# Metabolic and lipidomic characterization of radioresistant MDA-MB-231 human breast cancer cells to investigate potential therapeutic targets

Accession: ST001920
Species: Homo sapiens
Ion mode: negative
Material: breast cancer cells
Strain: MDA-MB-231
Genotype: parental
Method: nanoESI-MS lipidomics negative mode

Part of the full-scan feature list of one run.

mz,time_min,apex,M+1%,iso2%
1040.5,1.47,3.1e3,-,-
883.6,1.47,2.8e3,-,-
623.0,1.47,2.5e3,-,-
766.6,1.47,2.1e3,-,-
583.0,1.47,5.6e3,-,-
809.6,1.47,3.8e3,80,-
837.5,1.47,3.4e3,-,-
484.3,1.47,2.5e3,-,-
617.4,1.47,2.3e3,-,-
511.1,1.47,4.7e3,-,-
612.8,1.47,4.5e3,-,-
595.8,1.47,3.7e3,-,-
579.2,1.47,3.3e3,-,-
642.1,1.47,2.5e3,-,-
558.6,1.47,5.1e3,-,-
591.2,1.47,4.7e3,-,-
557.0,1.47,4.5e3,-,-
864.6,1.47,3.3e3,-,-
633.0,1.47,2.9e3,-,-
831.7,1.47,2.6e3,-,-
1012.5,1.47,2.3e3,-,-
538.4,1.47,5.4e3,-,-
807.7,1.47,5.4e3,-,-
576.4,1.47,3.3e3,-,-
508.6,1.47,3.0e3,-,-
832.3,1.47,2.6e3,-,-
750.8,1.47,2.2e3,-,-
535.8,1.48,5.4e3,-,-
807.9,1.48,4.9e3,-,-
591.7,1.48,2.7e3,-,-
618.4,1.48,2.6e3,-,-
1012.6,1.48,2.4e3,-,-
590.2,1.48,4.3e3,-,-
540.4,1.48,2.6e3,54,-
749.6,1.48,2.3e3,-,-
1086.9,1.48,2.3e3,-,-
1062.1,1.48,2.1e3,-,-
593.3,1.48,3.9e3,-,-
600.2,1.48,3.3e3,-,-
549.3,1.48,2.6e3,-,-
